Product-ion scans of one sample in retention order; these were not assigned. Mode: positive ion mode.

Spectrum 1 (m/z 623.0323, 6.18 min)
{623.0324, 1000}, {558.0144, 261}, {541.0057, 91}, {540.0034, 841}, {477.9842, 296}, {475.9906, 176}, {457.9783, 41}, {455.9833, 151}, {415.9661, 139}, {413.9711, 106}, {395.9559, 42}, {393.9641, 146}, {353.9456, 50}, {351.9473, 61}, {331.9447, 76}, {289.9322, 48}

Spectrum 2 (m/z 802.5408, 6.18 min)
{802.5394, 1000}, {745.4751, 89}, {744.4690, 339}, {743.4657, 683}, {622.4850, 46}, {621.4799, 126}, {620.4720, 429}, {619.4701, 991}, {599.4985, 73}, {598.4905, 127}, {597.4838, 199}, {522.2878, 27}, {465.2361, 53}, {463.2212, 28}, {263.2182, 25}, {184.0528, 171}, {147.9609, 51}, {146.9587, 858}, {135.0937, 52}, {123.0903, 59}, {121.0776, 30}, {86.0654, 75}

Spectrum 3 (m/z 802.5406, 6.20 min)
{802.5405, 809}, {764.4391, 31}, {745.4794, 133}, {744.4738, 253}, {743.4632, 582}, {622.4937, 32}, {621.4842, 130}, {620.4725, 405}, {619.4680, 1000}, {599.5031, 90}, {598.4933, 137}, {597.4862, 356}, {524.2999, 37}, {522.2916, 31}, {502.3227, 25}, {465.2383, 53}, {261.2129, 27}, {184.0533, 277}, {164.9697, 55}, {147.9585, 24}, {146.9588, 976}, {86.0662, 105}

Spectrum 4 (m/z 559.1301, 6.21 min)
{559.1294, 1000}, {358.0586, 31}, {357.0575, 70}, {356.0603, 33}, {301.1989, 80}, {301.0516, 31}, {300.0523, 17}, {286.9974, 31}, {284.9978, 20}, {268.9903, 18}, {227.0270, 22}, {225.0436, 53}, {223.0478, 52}, {184.8671, 16}

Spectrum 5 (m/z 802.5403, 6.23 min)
{802.5387, 763}, {799.5459, 22}, {799.4765, 27}, {763.4387, 45}, {746.4875, 39}, {745.4803, 85}, {744.4679, 290}, {743.4650, 604}, {621.4708, 134}, {620.4723, 435}, {619.4685, 1000}, {599.4950, 37}, {598.4886, 123}, {597.4877, 282}, {500.3083, 22}, {463.2090, 22}, {184.0531, 226}, {164.9677, 25}, {147.9637, 51}, {146.9586, 772}, {121.0753, 40}, {86.0665, 109}

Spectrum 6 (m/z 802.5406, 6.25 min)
{802.5407, 840}, {763.4440, 28}, {745.4757, 120}, {744.4728, 275}, {743.4642, 527}, {743.4019, 28}, {621.4814, 146}, {620.4739, 340}, {619.4714, 749}, {599.4992, 39}, {598.4910, 112}, {597.4850, 243}, {465.2289, 34}, {463.2181, 35}, {185.0555, 37}, {184.0521, 189}, {164.9694, 28}, {146.9588, 1000}, {121.0753, 32}, {109.0739, 29}, {86.0669, 116}, {79.0248, 37}

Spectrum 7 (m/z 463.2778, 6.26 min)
{463.2771, 1000}, {357.2215, 27}, {356.2207, 93}, {355.2141, 285}, {185.1140, 16}, {175.0213, 18}

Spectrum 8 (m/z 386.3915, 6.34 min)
{384.3211, 41}, {369.3827, 149}, {368.3784, 1000}, {351.3629, 37}, {350.3682, 221}, {340.3719, 42}, {339.3665, 112}, {338.3658, 332}, {177.0661, 43}, {111.0895, 53}, {109.0737, 41}, {83.0558, 57}, {81.0405, 51}

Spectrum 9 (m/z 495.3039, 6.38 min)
{495.3019, 1000}, {493.3246, 96}, {493.2092, 38}, {480.3586, 37}, {356.2131, 66}, {355.2141, 230}, {355.1763, 45}, {341.2005, 45}, {325.1980, 41}, {237.0538, 35}, {236.1325, 473}, {176.0458, 36}, {69.0362, 36}

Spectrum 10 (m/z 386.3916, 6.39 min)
{386.3934, 106}, {370.3872, 33}, {369.3849, 254}, {368.3808, 1000}, {351.3723, 85}, {350.3681, 294}, {339.3749, 95}, {338.3671, 475}, {324.3489, 71}, {135.0924, 32}, {109.0745, 52}, {98.9981, 32}, {95.0590, 62}, {85.0712, 38}, {83.0557, 45}, {80.9165, 48}, {69.0375, 63}, {60.0107, 55}

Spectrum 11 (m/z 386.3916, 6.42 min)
{386.3890, 49}, {369.3817, 268}, {368.3814, 1000}, {351.3703, 33}, {350.3670, 153}, {339.3684, 61}, {338.3706, 366}, {324.3497, 120}, {109.0761, 42}, {97.0721, 56}, {95.0570, 75}

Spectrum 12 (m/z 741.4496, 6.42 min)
{741.4457, 1000}, {739.4858, 46}, {739.4271, 80}, {603.5218, 41}, {601.5101, 48}, {600.5023, 140}, {599.5051, 279}, {597.5005, 29}, {476.2763, 42}, {462.1984, 70}, {461.2010, 366}, {338.2645, 31}, {291.1849, 29}, {276.2579, 38}, {245.2093, 34}, {236.1333, 38}, {197.1128, 30}, {184.0521, 167}, {176.0430, 36}, {142.9235, 33}, {124.9114, 32}, {121.0751, 52}

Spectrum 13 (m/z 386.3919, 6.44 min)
{384.3200, 44}, {370.3826, 80}, {369.3842, 203}, {368.3815, 1000}, {351.3669, 74}, {350.3732, 125}, {339.3724, 155}, {338.3684, 331}, {204.0404, 53}, {184.8705, 49}, {109.0741, 94}, {95.0561, 98}, {71.0555, 57}

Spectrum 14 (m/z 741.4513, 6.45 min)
{741.4479, 1000}, {739.4286, 50}, {738.6367, 31}, {603.5392, 31}, {601.5132, 51}, {600.5044, 78}, {599.5035, 199}, {548.5032, 65}, {530.4971, 45}, {463.2030, 38}, {462.2030, 67}, {461.1983, 407}, {381.2916, 33}, {277.2413, 31}, {276.2547, 51}, {272.2422, 30}, {263.2246, 53}, {184.0536, 391}, {177.0956, 31}, {142.9252, 42}, {124.9127, 56}, {124.0561, 38}

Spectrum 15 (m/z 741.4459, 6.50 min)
{741.4498, 1000}, {739.4695, 39}, {739.4237, 49}, {738.6305, 28}, {738.5075, 35}, {601.5063, 50}, {600.5055, 67}, {599.5023, 218}, {566.5112, 101}, {548.4987, 85}, {530.4946, 37}, {464.2058, 30}, {462.1989, 89}, {461.1985, 379}, {294.2669, 92}, {282.2672, 50}, {276.2542, 30}, {272.2442, 46}, {259.2270, 53}, {185.0613, 30}, {184.0543, 640}, {142.9249, 56}

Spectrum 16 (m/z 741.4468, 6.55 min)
{741.4473, 1000}, {739.4271, 76}, {738.5125, 44}, {645.4507, 32}, {640.5019, 36}, {622.0292, 28}, {601.5230, 53}, {600.5059, 87}, {599.5019, 180}, {566.5018, 40}, {462.2028, 108}, {461.1990, 520}, {459.1798, 31}, {341.1951, 29}, {276.2498, 28}, {265.2352, 30}, {185.0529, 34}, {184.0520, 582}, {163.9922, 33}, {142.9237, 50}, {124.9140, 41}, {121.0723, 29}

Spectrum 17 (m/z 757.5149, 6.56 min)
{601.5149, 93}, {600.5062, 356}, {599.5020, 1000}, {576.5118, 74}, {575.5061, 320}, {574.4965, 42}, {573.4919, 118}, {498.3719, 49}, {350.2638, 49}, {337.2631, 123}, {319.2460, 67}, {317.2401, 49}, {313.2600, 42}, {263.2226, 161}, {245.2127, 49}, {184.0534, 293}, {175.1277, 52}, {137.1066, 44}, {133.0780, 43}, {109.0730, 51}, {93.0428, 48}, {81.0416, 71}

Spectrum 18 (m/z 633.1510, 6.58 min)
{633.1499, 1000}, {631.4486, 27}, {630.4463, 12}, {630.4070, 14}, {360.0219, 15}, {357.0538, 18}, {356.0602, 22}, {355.0611, 26}, {343.0064, 10}, {341.0072, 10}, {284.9957, 28}, {225.0406, 12}, {223.0455, 28}, {195.0816, 15}, {167.0342, 13}

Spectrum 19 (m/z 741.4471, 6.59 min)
{741.4485, 1000}, {739.6646, 33}, {739.4437, 92}, {738.4629, 41}, {601.5161, 45}, {600.5046, 97}, {599.5040, 171}, {562.4810, 67}, {462.2036, 40}, {461.1997, 391}, {364.3059, 31}, {337.2717, 32}, {314.2546, 38}, {308.2447, 40}, {290.2341, 41}, {278.2360, 36}, {273.2096, 32}, {263.2225, 30}, {184.0523, 352}, {142.9260, 67}, {137.0320, 31}, {124.9133, 76}

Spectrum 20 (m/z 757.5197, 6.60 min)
{671.5306, 63}, {601.5125, 117}, {600.5048, 418}, {599.5021, 1000}, {597.4753, 49}, {576.5026, 134}, {575.5010, 500}, {574.4861, 70}, {573.4885, 114}, {337.2668, 51}, {263.2233, 159}, {245.2118, 61}, {239.2221, 71}, {184.0542, 227}, {161.1102, 64}, {159.0947, 47}, {154.9858, 50}, {137.1077, 46}, {123.0899, 61}, {109.0737, 92}, {95.0590, 54}, {81.0385, 126}

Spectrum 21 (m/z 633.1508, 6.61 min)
{633.1508, 1000}, {631.4548, 84}, {631.3594, 59}, {630.4667, 53}, {630.3636, 52}, {577.0888, 50}, {437.1968, 50}, {308.2017, 87}, {224.0445, 63}, {184.9616, 59}, {137.0314, 51}, {134.9774, 64}, {133.0590, 59}

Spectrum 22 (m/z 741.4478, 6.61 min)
{741.4442, 1000}, {739.4313, 35}, {738.6196, 29}, {738.4698, 27}, {708.9668, 25}, {639.5156, 28}, {603.5366, 24}, {601.5255, 47}, {600.4971, 73}, {599.5021, 120}, {462.1948, 103}, {461.2000, 385}, {223.0459, 23}, {185.0563, 33}, {184.0531, 201}, {142.9247, 52}, {137.1060, 26}, {133.0765, 26}, {132.0766, 31}, {124.9746, 27}, {124.9122, 37}, {86.0662, 23}

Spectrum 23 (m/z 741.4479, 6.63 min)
{741.4455, 1000}, {739.4423, 107}, {604.5610, 41}, {601.5043, 48}, {600.5034, 75}, {599.5017, 188}, {463.2106, 34}, {462.1984, 68}, {461.1984, 532}, {459.1896, 47}, {335.2416, 34}, {185.0531, 42}, {184.8732, 40}, {184.0527, 374}, {142.9253, 94}, {124.9107, 84}

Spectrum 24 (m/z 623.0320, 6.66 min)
{623.0297, 1000}, {621.4119, 41}, {620.9132, 60}, {620.4108, 98}, {559.0205, 45}, {558.0134, 278}, {541.0033, 80}, {540.0041, 864}, {478.9910, 40}, {477.9852, 329}, {475.9880, 154}, {457.9754, 60}, {455.9840, 140}, {415.9640, 105}, {413.9696, 110}, {393.9621, 182}, {351.9525, 64}, {331.9424, 103}, {290.9147, 41}, {289.9316, 75}

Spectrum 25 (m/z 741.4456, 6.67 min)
{741.4482, 1000}, {739.4164, 49}, {738.4707, 25}, {603.5369, 29}, {601.5199, 45}, {600.5010, 85}, {599.5013, 198}, {561.4810, 36}, {540.4812, 26}, {462.2076, 52}, {461.2003, 393}, {460.1847, 26}, {403.2726, 28}, {263.2411, 30}, {262.2388, 59}, {185.0546, 26}, {184.0540, 307}, {163.9837, 38}, {142.9243, 69}, {135.0919, 27}, {124.9131, 50}, {109.0728, 25}

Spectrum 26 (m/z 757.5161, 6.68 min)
{755.4211, 69}, {602.5052, 54}, {601.5050, 147}, {600.5040, 405}, {599.5024, 1000}, {576.5071, 125}, {575.4982, 280}, {574.4887, 53}, {573.4920, 156}, {337.2610, 140}, {319.2542, 51}, {263.2219, 155}, {245.2112, 46}, {184.0523, 261}, {161.1095, 66}, {147.0941, 78}, {137.1071, 52}, {135.0924, 59}, {123.0898, 86}, {117.0625, 44}, {109.0734, 80}, {95.0562, 63}

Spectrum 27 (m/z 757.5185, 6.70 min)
{755.4235, 92}, {601.5151, 89}, {600.5062, 330}, {599.5038, 1000}, {598.5013, 54}, {597.4860, 49}, {576.5062, 60}, {575.5050, 301}, {573.4888, 104}, {338.2642, 43}, {337.2639, 68}, {319.2475, 37}, {315.1877, 38}, {264.2257, 53}, {263.2216, 128}, {261.2085, 52}, {245.2104, 42}, {184.0529, 358}, {163.1253, 47}, {147.0939, 55}, {123.0892, 52}, {109.0754, 75}

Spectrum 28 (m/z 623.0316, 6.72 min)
{623.0323, 1000}, {558.0150, 327}, {541.0073, 81}, {540.0040, 962}, {478.9822, 49}, {477.9848, 360}, {475.9863, 165}, {455.9810, 141}, {415.9683, 127}, {413.9723, 123}, {393.9629, 211}, {373.9573, 39}, {351.9518, 90}, {331.9440, 112}, {291.9273, 41}, {290.9168, 49}, {289.9311, 41}, {287.9325, 43}

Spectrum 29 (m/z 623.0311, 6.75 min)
{623.0322, 1000}, {558.0142, 271}, {541.0057, 65}, {540.0034, 798}, {477.9837, 293}, {475.9878, 157}, {457.9814, 48}, {455.9846, 143}, {415.9666, 102}, {413.9704, 97}, {395.9594, 49}, {393.9636, 182}, {351.9498, 67}, {331.9441, 92}, {269.9240, 48}

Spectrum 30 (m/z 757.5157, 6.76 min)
{755.4692, 51}, {601.5077, 91}, {600.5046, 473}, {599.5013, 1000}, {597.4836, 53}, {576.5118, 81}, {575.5043, 197}, {573.4889, 89}, {447.3205, 37}, {413.2570, 37}, {365.1832, 35}, {365.0955, 37}, {337.2622, 78}, {319.2527, 40}, {313.2631, 37}, {263.2192, 59}, {239.2198, 44}, {237.0920, 41}, {184.0515, 165}, {181.0614, 57}, {95.0580, 50}, {81.0389, 49}

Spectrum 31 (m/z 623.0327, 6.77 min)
{623.0312, 1000}, {558.0149, 334}, {541.0092, 67}, {540.0034, 843}, {477.9840, 320}, {475.9895, 182}, {455.9818, 151}, {415.9623, 121}, {413.9682, 117}, {393.9622, 126}, {351.9541, 55}, {331.9420, 82}, {289.9319, 56}

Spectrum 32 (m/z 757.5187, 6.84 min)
{601.5092, 114}, {600.5065, 358}, {599.5026, 1000}, {598.4803, 33}, {597.4832, 68}, {576.5065, 75}, {575.4995, 153}, {573.4792, 55}, {337.2646, 97}, {319.2568, 35}, {277.2593, 46}, {263.2190, 77}, {261.2157, 35}, {245.2096, 46}, {239.2169, 42}, {184.0541, 248}, {175.1296, 37}, {154.9902, 43}, {147.0909, 31}, {123.0928, 36}, {109.0733, 36}, {81.0366, 48}

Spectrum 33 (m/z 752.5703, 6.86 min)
{749.5284, 50}, {735.5603, 64}, {734.5568, 106}, {599.4985, 138}, {573.5087, 77}, {572.5016, 222}, {556.5087, 92}, {555.4965, 155}, {554.4922, 259}, {392.3068, 125}, {374.2928, 32}, {334.2619, 40}, {296.2481, 49}, {294.2657, 96}, {278.2370, 47}, {277.2570, 204}, {276.2551, 1000}, {259.2279, 184}, {247.2264, 46}, {233.2101, 49}, {161.1095, 37}, {95.0559, 31}

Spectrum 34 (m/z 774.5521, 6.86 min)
{774.5525, 1000}, {772.3068, 6}, {771.4996, 6}, {599.4968, 7}, {594.5421, 7}, {576.5304, 6}, {277.2401, 6}, {276.2586, 10}, {259.2254, 5}, {184.0526, 23}

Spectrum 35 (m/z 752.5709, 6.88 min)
{735.5635, 50}, {734.5593, 86}, {599.5047, 40}, {573.5051, 85}, {572.5021, 140}, {557.5082, 30}, {556.5047, 66}, {555.4922, 95}, {554.4914, 242}, {393.3112, 27}, {392.3081, 109}, {374.2982, 30}, {294.2681, 97}, {278.2630, 32}, {277.2580, 205}, {276.2551, 1000}, {260.2303, 26}, {259.2274, 156}, {233.2108, 35}, {161.1105, 27}, {135.0918, 28}, {133.0758, 38}

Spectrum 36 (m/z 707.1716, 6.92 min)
{707.1716, 1000}, {705.5054, 26}, {705.4134, 9}, {663.4539, 9}, {613.4730, 9}, {607.4042, 13}, {571.4869, 12}, {551.3315, 18}, {373.0861, 17}, {361.1843, 10}, {360.0209, 10}, {357.0606, 22}, {356.0625, 14}, {355.0638, 27}, {301.0429, 15}, {300.0519, 13}, {285.0016, 17}, {281.0425, 9}, {253.1335, 9}, {225.0539, 9}, {223.0496, 28}, {208.0137, 8}

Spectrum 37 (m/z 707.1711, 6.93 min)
{707.1692, 1000}, {705.5201, 29}, {552.3354, 15}, {551.3193, 21}, {430.0827, 8}, {373.0831, 9}, {361.0109, 14}, {359.0577, 8}, {357.0568, 28}, {356.0589, 32}, {355.0592, 14}, {335.2484, 9}, {279.1047, 7}, {277.2019, 7}, {223.0436, 20}, {177.0916, 7}, {169.0257, 9}, {167.0320, 8}, {149.0229, 12}, {117.0673, 8}, {95.0574, 13}, {73.0147, 9}

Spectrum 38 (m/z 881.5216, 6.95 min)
{881.5179, 267}, {878.4857, 24}, {765.4266, 20}, {764.4464, 23}, {741.4513, 49}, {717.4500, 22}, {622.4894, 54}, {621.4843, 107}, {601.5067, 28}, {600.5041, 80}, {599.5037, 221}, {573.4863, 25}, {439.2146, 25}, {313.2603, 20}, {286.9795, 36}, {285.0219, 270}, {284.0069, 71}, {283.0057, 1000}, {264.9957, 28}, {263.2279, 23}, {184.0542, 21}

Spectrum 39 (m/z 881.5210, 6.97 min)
{881.5223, 235}, {879.5052, 31}, {741.4454, 42}, {719.4521, 23}, {622.4893, 23}, {621.4818, 73}, {601.5177, 21}, {600.5070, 82}, {599.5010, 198}, {439.2143, 23}, {286.9750, 30}, {286.0229, 30}, {285.0217, 395}, {284.0085, 35}, {283.0057, 1000}, {264.9921, 33}, {184.0534, 37}

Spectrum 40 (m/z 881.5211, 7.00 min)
{881.5206, 216}, {878.4931, 22}, {763.4280, 29}, {742.4459, 26}, {741.4398, 42}, {719.4561, 21}, {639.4918, 35}, {622.4961, 41}, {621.4853, 86}, {601.5035, 26}, {600.5087, 58}, {599.5027, 168}, {439.2151, 33}, {286.9855, 31}, {286.0258, 21}, {285.0202, 350}, {284.0083, 58}, {283.0054, 1000}, {264.9959, 21}, {263.2233, 38}, {176.0460, 33}

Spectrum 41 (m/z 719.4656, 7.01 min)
{719.4670, 512}, {717.4460, 108}, {623.4882, 143}, {622.4899, 413}, {621.4842, 1000}, {601.5168, 78}, {600.5053, 426}, {599.5026, 691}, {597.4789, 74}, {577.5123, 101}, {576.5051, 490}, {575.5035, 760}, {457.2250, 82}, {439.2104, 68}, {337.2606, 78}, {313.2575, 60}, {263.2241, 161}, {239.2204, 106}, {176.0453, 58}, {123.0880, 92}, {120.9406, 267}, {95.0572, 98}

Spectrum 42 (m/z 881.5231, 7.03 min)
{881.5208, 238}, {879.5112, 28}, {763.4281, 45}, {741.4574, 32}, {717.4583, 27}, {622.4848, 37}, {621.4855, 132}, {619.4761, 23}, {602.4977, 23}, {601.5150, 42}, {600.5034, 104}, {599.5043, 179}, {471.1011, 22}, {439.2081, 30}, {287.9801, 22}, {286.9761, 32}, {285.0199, 231}, {284.0123, 54}, {283.0063, 1000}, {264.9949, 45}, {184.0535, 29}

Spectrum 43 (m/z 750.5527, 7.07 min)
{750.5521, 1000}

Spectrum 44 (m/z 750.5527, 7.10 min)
{750.5524, 1000}, {496.3216, 6}

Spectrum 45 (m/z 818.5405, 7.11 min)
{772.5297, 29}, {752.5610, 97}, {751.5557, 419}, {750.5515, 1000}, {710.5538, 34}, {548.4988, 53}, {531.4965, 20}, {530.4982, 23}, {368.3067, 22}, {277.2567, 27}, {276.2538, 117}, {272.2465, 21}, {259.2309, 23}

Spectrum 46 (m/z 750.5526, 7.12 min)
{750.5526, 1000}, {496.3229, 7}

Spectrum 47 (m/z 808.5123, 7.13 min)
{806.5516, 26}, {763.4279, 27}, {753.5661, 21}, {752.5599, 109}, {751.5562, 433}, {750.5515, 1000}, {643.5283, 35}, {499.2744, 22}, {331.2128, 38}, {329.1470, 22}, {276.2559, 23}, {184.0508, 20}

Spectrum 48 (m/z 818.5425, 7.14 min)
{816.7316, 24}, {816.5911, 25}, {816.5214, 27}, {815.5540, 36}, {772.5319, 30}, {752.5647, 113}, {751.5595, 415}, {750.5519, 1000}, {601.5010, 28}, {600.5099, 27}, {599.4888, 32}, {531.5051, 28}, {530.4964, 44}, {341.1524, 48}, {276.2557, 126}, {211.0791, 36}, {193.0953, 28}, {124.0118, 59}, {123.0183, 26}, {119.0632, 24}

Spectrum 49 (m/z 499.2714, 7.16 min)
{499.2715, 1000}, {497.3828, 109}, {497.3036, 53}, {481.3557, 54}, {413.2161, 46}, {329.1424, 50}, {237.1324, 59}, {236.1339, 251}, {235.1140, 55}, {197.0599, 61}, {184.9646, 49}, {184.8702, 99}

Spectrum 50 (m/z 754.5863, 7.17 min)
{752.5568, 60}, {751.5550, 216}, {737.5791, 47}, {736.5743, 90}, {599.5045, 71}, {575.5233, 60}, {574.5177, 162}, {558.5197, 60}, {557.5127, 140}, {556.5068, 268}, {395.3317, 38}, {394.3245, 136}, {376.3127, 48}, {336.2803, 62}, {298.2620, 100}, {294.2649, 106}, {277.2580, 208}, {276.2550, 1000}, {260.2297, 42}, {259.2269, 169}, {247.2274, 36}, {184.0533, 138}

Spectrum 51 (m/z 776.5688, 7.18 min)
{776.5691, 1000}, {759.5952, 8}, {758.5966, 8}, {184.0527, 34}, {146.9584, 6}

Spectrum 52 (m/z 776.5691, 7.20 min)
{776.5691, 1000}, {774.5675, 13}, {760.5908, 9}, {759.5902, 29}, {758.6023, 29}, {721.4747, 11}, {643.5430, 11}, {597.4863, 9}, {596.5041, 9}, {595.4752, 10}, {498.3738, 10}, {496.3643, 14}, {437.1885, 11}, {395.1804, 10}, {342.2097, 9}, {277.2679, 15}, {276.2555, 55}, {259.2291, 10}, {193.0273, 11}, {190.8801, 11}, {185.0562, 19}, {184.0536, 127}

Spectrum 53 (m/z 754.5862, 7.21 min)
{752.5618, 155}, {751.5592, 323}, {736.5793, 91}, {600.5052, 120}, {599.4999, 374}, {575.5209, 66}, {574.5109, 68}, {557.5164, 83}, {556.5131, 127}, {394.3210, 103}, {364.3121, 58}, {298.2638, 65}, {294.2633, 147}, {277.2568, 163}, {276.2545, 1000}, {263.2232, 52}, {260.2346, 65}, {259.2292, 132}, {185.0578, 50}, {184.0543, 558}, {111.0884, 49}, {95.0565, 79}

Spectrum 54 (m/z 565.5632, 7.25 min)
{565.5602, 103}, {563.3500, 35}, {563.2460, 28}, {562.3942, 39}, {328.3304, 74}, {327.3274, 255}, {311.3000, 160}, {310.2996, 1000}, {309.3154, 231}, {300.2957, 44}, {299.2916, 159}, {287.1176, 34}, {284.2725, 54}, {283.2683, 224}, {282.2671, 949}, {281.2793, 116}, {248.0739, 26}, {204.0389, 29}, {184.9639, 31}

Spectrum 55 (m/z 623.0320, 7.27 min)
{623.0319, 1000}, {558.0151, 301}, {541.0033, 62}, {540.0040, 851}, {477.9848, 272}, {475.9883, 176}, {457.9810, 48}, {455.9831, 142}, {415.9662, 107}, {413.9704, 95}, {393.9622, 178}, {352.9331, 33}, {351.9500, 53}, {333.9376, 47}, {331.9437, 104}, {292.9104, 51}, {291.9244, 37}, {289.9323, 46}, {269.9240, 45}

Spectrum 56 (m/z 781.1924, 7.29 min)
{781.1920, 483}, {357.0587, 21}, {355.0657, 20}, {185.0567, 46}, {184.0533, 1000}

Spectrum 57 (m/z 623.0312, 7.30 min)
{623.0327, 1000}, {558.0153, 271}, {541.0068, 103}, {540.0028, 989}, {477.9854, 293}, {475.9867, 177}, {457.9807, 57}, {455.9770, 145}, {415.9645, 120}, {413.9717, 164}, {395.9577, 43}, {393.9648, 277}, {391.9662, 44}, {353.9493, 53}, {351.9528, 76}, {331.9384, 118}, {125.9649, 49}

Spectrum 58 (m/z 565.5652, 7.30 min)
{565.5574, 87}, {328.3293, 41}, {327.3253, 243}, {312.3049, 25}, {311.3032, 226}, {310.2991, 1000}, {309.3143, 213}, {300.2975, 60}, {299.2921, 269}, {284.2697, 27}, {283.2687, 219}, {282.2661, 961}, {281.2812, 109}, {176.0412, 21}

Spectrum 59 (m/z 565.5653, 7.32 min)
{565.5628, 82}, {562.4015, 29}, {328.3323, 32}, {327.3273, 273}, {312.2989, 24}, {311.3032, 210}, {310.2989, 1000}, {309.3150, 146}, {300.2955, 61}, {299.2926, 254}, {283.2710, 177}, {282.2656, 888}, {281.2812, 197}

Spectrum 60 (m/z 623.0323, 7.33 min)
{623.0308, 1000}, {558.0140, 269}, {541.0095, 56}, {540.0035, 838}, {478.9867, 65}, {477.9858, 333}, {475.9922, 162}, {455.9831, 104}, {415.9649, 124}, {413.9726, 96}, {393.9625, 147}, {351.9541, 57}, {331.9450, 86}, {329.9464, 46}, {327.3279, 49}, {310.2968, 53}, {289.9298, 66}

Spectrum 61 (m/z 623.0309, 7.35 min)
{623.0323, 1000}, {558.0140, 300}, {541.0045, 109}, {540.0040, 845}, {478.9830, 40}, {477.9856, 320}, {475.9907, 205}, {455.9819, 150}, {415.9646, 104}, {413.9691, 104}, {393.9647, 166}, {352.9371, 45}, {351.9489, 71}, {331.9438, 65}, {309.9407, 45}, {291.9254, 42}, {289.9314, 45}, {125.9662, 47}

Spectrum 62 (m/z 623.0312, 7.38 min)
{623.0323, 1000}, {558.0152, 283}, {541.0048, 97}, {540.0044, 915}, {478.9929, 52}, {477.9857, 431}, {475.9898, 208}, {455.9833, 168}, {415.9658, 113}, {413.9719, 147}, {393.9623, 186}, {391.9667, 41}, {331.9446, 58}, {310.2979, 78}, {290.9145, 54}, {282.2666, 94}, {269.9222, 50}

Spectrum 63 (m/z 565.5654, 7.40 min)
{565.5657, 85}, {328.3300, 86}, {327.3264, 234}, {312.3050, 28}, {311.3015, 264}, {310.2997, 910}, {309.3144, 175}, {300.2946, 77}, {299.2933, 251}, {284.2746, 29}, {283.2704, 232}, {282.2663, 1000}, {281.2819, 167}

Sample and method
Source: Butyriboletus autumniregius
Instrument: impact HD
Sample: material: mushroom fruiting body tissue; extract: methanol; setting: wild collected, mushroom festival, rural
Title: Mount Pisgah Mushrooms 2019 Samples
